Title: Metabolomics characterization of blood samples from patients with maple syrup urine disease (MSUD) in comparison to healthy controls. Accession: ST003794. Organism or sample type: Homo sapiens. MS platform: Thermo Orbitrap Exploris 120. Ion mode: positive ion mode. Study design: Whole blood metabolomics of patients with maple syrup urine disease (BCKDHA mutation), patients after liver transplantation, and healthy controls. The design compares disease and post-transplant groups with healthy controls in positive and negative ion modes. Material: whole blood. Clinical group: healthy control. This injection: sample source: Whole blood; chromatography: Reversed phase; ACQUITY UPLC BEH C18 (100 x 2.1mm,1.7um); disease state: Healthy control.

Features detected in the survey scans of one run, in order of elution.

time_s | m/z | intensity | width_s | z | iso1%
24 | 177.0243 | 3.4e5 | 3 | - | -
24 | 100.0246 | 2.9e5 | 2 | - | -
24 | 237.9073 | 2.7e5 | 5 | - | -
24 | 184.0280 | 2.6e5 | 3 | - | -
24 | 221.9846 | 1.9e5 | 2 | - | -
24 | 175.0313 | 1.6e5 | 2 | - | -
24 | 125.0182 | 1.4e5 | 2 | - | -
24 | 88.5249 | 1.4e5 | 2 | - | -
24 | 201.9765 | 1.4e5 | 2 | - | -
24 | 189.0434 | 1.3e5 | 2 | - | -
24 | 558.8564 | 1.3e5 | 2 | - | -
24 | 166.0255 | 1.2e5 | 3 | - | -
24 | 221.9885 | 1.2e5 | 2 | - | -
24 | 250.6119 | 1.2e5 | 2 | - | -
24 | 121.9843 | 1.1e5 | 2 | - | -
25 | 88.9527 | 8.7e5 | 2 | - | -
25 | 147.0251 | 7.6e5 | 3 | - | -
25 | 138.9915 | 6.4e5 | 3 | - | -
25 | 152.9686 | 6.2e5 | 3 | - | -
25 | 190.0022 | 5.5e5 | 2 | - | -
25 | 152.0360 | 3.7e5 | 3 | - | -
25 | 134.9581 | 3.7e5 | 2 | - | -
25 | 220.9846 | 3.5e5 | 2 | - | -
25 | 169.0458 | 3.3e5 | 2 | - | -
25 | 193.0019 | 3.2e5 | 3 | - | -
25 | 127.0241 | 3.0e5 | 2 | - | -
25 | 189.0070 | 2.8e5 | 3 | - | -
25 | 145.0172 | 1.9e5 | 3 | - | -
25 | 471.2074 | 1.9e5 | 2 | - | -
25 | 175.0451 | 1.8e5 | 2 | - | -
25 | 181.0018 | 1.7e5 | 2 | - | -
25 | 190.9883 | 1.7e5 | 1 | - | -
25 | 189.0606 | 1.6e5 | 2 | - | -
25 | 137.0296 | 1.6e5 | 2 | - | -
25 | 263.0030 | 1.6e5 | 1 | - | -
25 | 260.0102 | 1.6e5 | 2 | - | -
25 | 231.0350 | 1.6e5 | 2 | - | -
25 | 273.9547 | 1.6e5 | 3 | - | -
25 | 230.9662 | 1.5e5 | 2 | - | -
25 | 70.9797 | 1.5e5 | 2 | - | -
25 | 429.8481 | 1.5e5 | 2 | - | -
25 | 224.9896 | 1.5e5 | 2 | - | -
25 | 186.0073 | 1.3e5 | 2 | - | -
25 | 188.0403 | 1.2e5 | 2 | - | -
25 | 445.8255 | 1.2e5 | 2 | - | -
25 | 111.0097 | 1.5e6 | 2 | - | -
25 | 147.0139 | 9.9e5 | 2 | 1 | 14
25 | 68.9821 | 8.7e5 | 2 | - | -
25 | 91.0276 | 6.9e5 | 2 | - | -
25 | 162.9914 | 6.3e5 | 2 | - | -
25 | 147.0502 | 5.7e5 | 3 | - | -
25 | 99.0337 | 5.3e5 | 2 | - | -
25 | 79.5195 | 4.8e5 | 3 | - | -
25 | 163.0026 | 4.3e5 | 2 | - | -
25 | 174.9913 | 3.9e5 | 2 | - | -
25 | 67.5098 | 3.5e5 | 2 | - | -
25 | 259.0149 | 2.9e5 | 3 | - | -
25 | 124.9739 | 2.8e5 | 2 | - | -
25 | 173.0658 | 2.7e5 | 3 | - | -
25 | 248.9765 | 2.6e5 | 2 | - | -
25 | 234.1812 | 2.5e5 | 3 | - | -
25 | 254.9315 | 2.3e5 | 2 | - | -
25 | 110.5417 | 2.1e5 | 3 | - | -
25 | 92.5224 | 2.1e5 | 2 | - | -
25 | 402.9363 | 2.0e5 | 2 | - | -
25 | 108.0390 | 1.9e5 | 1 | - | -
25 | 161.0294 | 1.9e5 | 2 | - | -
25 | 97.5339 | 1.8e5 | 2 | - | -
25 | 514.8840 | 1.8e5 | 2 | - | -
25 | 90.0284 | 1.6e5 | 2 | - | -
25 | 163.0451 | 1.6e5 | 2 | - | -
25 | 164.0404 | 1.5e5 | 2 | - | -
25 | 165.0356 | 1.4e5 | 2 | - | -
25 | 276.9830 | 1.3e5 | 2 | - | -
25 | 126.9834 | 1.3e5 | 2 | - | -
25 | 82.0138 | 1.3e5 | 2 | - | -
25 | 266.9111 | 1.2e5 | 2 | - | -
25 | 97.9914 | 1.1e5 | 2 | - | -
25 | 198.5405 | 1.1e5 | 2 | - | -
25 | 162.0074 | 1.2e6 | 2 | - | -
25 | 145.0346 | 1.0e6 | 2 | 1 | 13
25 | 143.0016 | 1.0e6 | 3 | - | -
25 | 222.9787 | 7.8e5 | 2 | - | -
25 | 328.8979 | 7.4e5 | 3 | - | -
25 | 119.0191 | 6.2e5 | 2 | - | -
25 | 129.9792 | 5.7e5 | 2 | - | -
25 | 182.9621 | 5.3e5 | 2 | - | -
25 | 144.9921 | 5.1e5 | 2 | - | -
25 | 142.0349 | 4.7e5 | 2 | - | -
25 | 238.9540 | 4.2e5 | 3 | - | -
25 | 194.9812 | 3.8e5 | 3 | - | -
25 | 144.9809 | 3.5e5 | 2 | - | -
25 | 163.0277 | 3.1e5 | 2 | - | -
25 | 262.9561 | 2.9e5 | 2 | - | -
25 | 170.0298 | 2.9e5 | 2 | - | -
25 | 147.9897 | 2.8e5 | 2 | - | -
25 | 177.0070 | 2.7e5 | 2 | - | -
25 | 173.0294 | 2.7e5 | 3 | - | -
25 | 246.9786 | 2.6e5 | 2 | - | -
25 | 159.0138 | 2.6e5 | 3 | - | -
